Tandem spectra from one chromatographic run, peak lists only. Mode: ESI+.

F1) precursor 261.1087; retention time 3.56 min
STRONG (over 15%): 261.105. WEAK (up to 15%): 128.069 / 197.108 / 215.010 / 215.124 / 239.107 / 244.183.

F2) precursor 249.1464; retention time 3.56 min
STRONG (over 15%): 113.053 / 249.144. WEAK (up to 15%): 139.118 / 207.048 / 215.018 / 218.073 / 231.162 / 232.106 / 232.120 / 245.030 / 246.167 / 247.089.

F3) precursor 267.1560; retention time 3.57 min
STRONG (over 15%): 267.156. WEAK (up to 15%): 83.081 / 102.063 / 139.078 / 163.146 / 170.061 / 173.085 / 183.020 / 187.141 / 191.140 / 223.128 / 245.045 / 245.107 / 248.123 / 249.137 / 249.174 / 254.063 / 265.261.

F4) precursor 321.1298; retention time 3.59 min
STRONG (over 15%): 123.030 / 167.098 / 191.105 / 248.087 / 304.162 / 319.209 / 321.128. WEAK (up to 15%): 97.020 / 222.909 / 252.158 / 266.173 / 279.164 / 303.117 / 305.177 / 309.125 / 319.110 / 319.149.

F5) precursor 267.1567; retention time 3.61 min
STRONG (over 15%): 249.157 / 253.065 / 267.153. WEAK (up to 15%): 141.083 / 163.077 / 185.136 / 188.126 / 205.102 / 220.076 / 220.174 / 233.146 / 241.043 / 243.062 / 249.115 / 251.145 / 256.036 / 263.062.

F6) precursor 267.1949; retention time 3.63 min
STRONG (over 15%): 99.077 / 132.089 / 135.083 / 151.109 / 153.092 / 162.098 / 165.091 / 185.140 / 203.176 / 205.084 / 206.128 / 222.967 / 223.107 / 231.170 / 232.156 / 249.151 / 249.184 / 250.190.

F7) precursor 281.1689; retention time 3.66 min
STRONG (over 15%): 91.035 / 105.031 / 107.048 / 125.092 / 137.062 / 165.173 / 169.080 / 171.138 / 180.088 / 180.136 / 187.112 / 201.133 / 205.200 / 209.072 / 263.152 / 265.158 / 279.160 / 281.165.

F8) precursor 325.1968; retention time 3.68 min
STRONG (over 15%): 117.070 / 189.098 / 251.204 / 323.184 / 325.193. WEAK (up to 15%): 124.039 / 161.132 / 179.109 / 199.111 / 219.140 / 231.111 / 236.142 / 267.099 / 273.042 / 283.997 / 305.174 / 306.192 / 307.141.

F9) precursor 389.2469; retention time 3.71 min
STRONG (over 15%): 107.043 / 109.065 / 167.069 / 258.110 / 344.140 / 369.143 / 389.250. WEAK (up to 15%): 143.078 / 175.074 / 189.052 / 203.003 / 203.101 / 204.103 / 228.004 / 239.110 / 263.059 / 337.088 / 373.150.

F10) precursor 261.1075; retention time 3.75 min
STRONG (over 15%): 261.105. WEAK (up to 15%): 101.060 / 140.051 / 141.122 / 155.104 / 158.087 / 174.097 / 199.074 / 219.120 / 242.187 / 243.065 / 243.170 / 244.208 / 245.104 / 251.101.

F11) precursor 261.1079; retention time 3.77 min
STRONG (over 15%): 261.109. WEAK (up to 15%): 84.080 / 127.111 / 160.988 / 189.151 / 207.180 / 216.141 / 219.008 / 224.173 / 243.119 / 250.092.

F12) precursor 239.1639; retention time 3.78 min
STRONG (over 15%): 97.024 / 109.099 / 117.095 / 149.064 / 163.074 / 175.099 / 183.135 / 193.124 / 197.012 / 205.124 / 215.021 / 221.118 / 221.148.

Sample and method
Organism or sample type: Homo sapiens
MS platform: maXis
Study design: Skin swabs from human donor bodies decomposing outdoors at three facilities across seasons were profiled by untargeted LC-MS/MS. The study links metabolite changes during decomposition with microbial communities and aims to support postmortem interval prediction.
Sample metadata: treatment: decomposition of donor body outdoors; method: reverse phase C18, positive ESI, maXis II; clinical group: deceased; extract: 80% methanol; material: skin swab
Data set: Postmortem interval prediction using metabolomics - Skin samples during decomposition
